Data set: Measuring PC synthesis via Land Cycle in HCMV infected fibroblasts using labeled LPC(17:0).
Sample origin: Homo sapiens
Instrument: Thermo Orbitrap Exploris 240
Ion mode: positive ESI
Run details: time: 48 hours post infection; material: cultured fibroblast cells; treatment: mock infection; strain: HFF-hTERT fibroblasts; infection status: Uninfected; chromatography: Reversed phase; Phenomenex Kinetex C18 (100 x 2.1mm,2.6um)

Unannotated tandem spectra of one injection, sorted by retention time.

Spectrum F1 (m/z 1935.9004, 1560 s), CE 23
203.0854 (999), 239.5333 (231), 254.2359 (200), 268.2374 (206), 602.8790 (215), 689.8561 (273), 721.9131 (228), 1542.0538 (250)

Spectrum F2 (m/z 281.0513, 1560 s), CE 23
68.0697 (376), 88.9784 (505), 98.9463 (441), 112.1218 (373), 127.8258 (421), 148.9317 (398), 162.9904 (374), 164.8692 (395), 175.1644 (361), 219.1629 (481), 281.0501 (999)

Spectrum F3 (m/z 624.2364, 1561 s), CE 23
74.9772 (515), 154.8637 (492), 179.1993 (517), 239.0952 (999), 295.1035 (573), 331.7308 (645), 388.7071 (513)

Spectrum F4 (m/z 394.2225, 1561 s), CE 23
77.1105 (924), 151.1982 (897), 185.1607 (854), 187.8722 (747), 191.0459 (801), 221.0407 (776), 302.6691 (869), 317.0208 (999), 323.8864 (821), 361.2993 (917)

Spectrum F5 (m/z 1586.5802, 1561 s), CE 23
154.7044 (830), 158.5399 (762), 170.2272 (743), 202.3166 (750), 251.0366 (813), 277.6552 (875), 306.9792 (873), 448.4368 (877), 636.6174 (945), 678.4829 (943), 846.7347 (999)

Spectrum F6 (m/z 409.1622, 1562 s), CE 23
60.7134 (247), 77.2995 (231), 121.4768 (252), 145.3732 (235), 150.8923 (253), 151.7744 (280), 166.5325 (220), 169.7489 (300), 204.3796 (239), 216.9588 (220), 409.1617 (999)

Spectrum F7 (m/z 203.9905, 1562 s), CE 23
64.8931 (146), 150.1453 (141), 203.9910 (999)

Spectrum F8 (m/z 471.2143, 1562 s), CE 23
53.0557 (194), 55.8959 (165), 64.9380 (192), 185.2249 (162), 318.6720 (175), 372.3054 (155), 471.2152 (999)

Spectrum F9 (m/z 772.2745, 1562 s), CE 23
88.9782 (999), 107.9667 (720), 146.0238 (755), 221.0843 (822), 239.0942 (962), 248.2609 (688), 295.1036 (900), 480.9375 (715), 699.8747 (640)

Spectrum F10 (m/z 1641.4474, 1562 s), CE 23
183.6755 (592), 200.8086 (646), 246.6682 (631), 517.4093 (709), 736.4731 (631), 1356.2666 (999), 1511.7932 (745)

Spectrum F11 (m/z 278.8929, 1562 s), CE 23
155.1023 (921), 190.8397 (887), 217.8098 (999), 239.1767 (890), 244.2252 (911)

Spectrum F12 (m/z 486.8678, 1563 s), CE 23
76.1850 (778), 80.1332 (880), 103.4065 (879), 103.9373 (843), 125.4300 (860), 132.4252 (838), 194.5183 (849), 251.4891 (965), 342.3329 (999)

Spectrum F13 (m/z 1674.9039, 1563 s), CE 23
202.0901 (999), 203.3295 (543), 215.9143 (621), 350.4430 (665), 361.9168 (640), 369.1385 (619), 644.5715 (673), 810.4131 (779), 820.8552 (689), 1319.5302 (629), 1373.0427 (629), 1422.1439 (603)

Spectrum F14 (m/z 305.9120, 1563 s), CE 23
70.0275 (961), 84.9343 (925), 137.1497 (972), 277.0804 (961), 283.6940 (999)

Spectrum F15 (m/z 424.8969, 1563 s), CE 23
65.9495 (999), 78.9961 (916), 100.9518 (891), 174.1496 (897)

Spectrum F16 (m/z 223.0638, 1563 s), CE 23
63.9494 (94), 90.0705 (103), 180.1608 (96), 182.0969 (109), 223.0640 (999)

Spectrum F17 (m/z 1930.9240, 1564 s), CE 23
151.4278 (552), 163.7036 (577), 168.5557 (579), 185.4500 (600), 202.0888 (999), 234.5447 (658), 257.0179 (576), 305.5263 (592), 519.0802 (586), 1448.6290 (593)

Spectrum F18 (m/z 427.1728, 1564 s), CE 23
51.0624 (138), 54.9403 (139), 118.0525 (160), 167.0395 (161), 223.2471 (130), 318.8615 (157), 325.7868 (186), 332.2692 (141), 427.1722 (999)

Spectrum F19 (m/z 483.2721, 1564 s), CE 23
52.9306 (558), 173.0210 (660), 202.0887 (999), 295.7223 (628), 398.0559 (688)

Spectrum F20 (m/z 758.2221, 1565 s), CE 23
149.0452 (76), 167.0560 (90), 221.0850 (135), 225.0432 (88), 239.0949 (217), 281.0505 (222), 295.1038 (61), 299.0618 (999), 341.0196 (67), 355.0705 (275), 359.0285 (337), 369.1215 (43), 415.0370 (378), 429.0885 (586), 430.0900 (60), 460.3968 (38), 503.1069 (558), 758.2176 (75)

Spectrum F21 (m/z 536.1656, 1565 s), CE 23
60.8953 (255), 94.0965 (312), 94.9094 (260), 248.2427 (268), 281.0509 (406), 299.0620 (999), 394.2998 (284), 415.0367 (615), 463.0028 (281), 503.1066 (467), 524.0987 (332)

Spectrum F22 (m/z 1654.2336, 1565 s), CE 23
210.6239 (737), 330.5199 (884), 358.1604 (894), 414.9072 (826), 472.4495 (824), 590.0947 (999), 808.2722 (858), 1503.4978 (890)

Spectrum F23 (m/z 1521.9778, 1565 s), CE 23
166.9965 (112), 254.6311 (119), 313.6510 (125), 486.1572 (119), 611.8475 (149), 1044.8657 (128), 1247.7520 (136), 1521.9739 (999)

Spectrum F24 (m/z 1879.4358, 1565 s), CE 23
150.4825 (659), 163.4284 (833), 179.4504 (861), 188.6741 (745), 190.3194 (926), 195.2179 (999), 207.4218 (730), 211.6532 (823), 237.6371 (795), 242.8763 (789), 313.7779 (819), 326.0037 (910), 373.6070 (807), 1281.2371 (915), 1373.3247 (933)

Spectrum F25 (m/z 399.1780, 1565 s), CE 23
71.9106 (22), 72.8801 (27), 122.0192 (27), 342.4187 (22), 343.7823 (25), 355.6524 (24), 399.1777 (999)

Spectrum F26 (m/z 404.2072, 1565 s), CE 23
112.0343 (819), 157.0806 (792), 177.8148 (809), 296.8802 (713), 355.7581 (999), 365.6964 (790)

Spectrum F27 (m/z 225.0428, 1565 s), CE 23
98.9412 (429), 207.0341 (560), 225.0435 (999)

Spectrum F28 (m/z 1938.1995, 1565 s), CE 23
155.5452 (833), 165.8260 (970), 178.9433 (999), 283.1846 (929), 299.2959 (937), 314.5565 (884), 520.9806 (840), 535.9740 (885)

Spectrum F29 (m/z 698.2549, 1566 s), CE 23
125.9966 (333), 221.0844 (505), 239.0950 (954), 295.1029 (999), 299.0628 (381), 369.1222 (742)

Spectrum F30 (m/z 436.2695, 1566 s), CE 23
92.9123 (845), 136.1113 (924), 210.1182 (907), 235.0752 (827), 240.1601 (999), 256.2508 (843), 256.2726 (823), 263.8639 (908), 295.1160 (814)
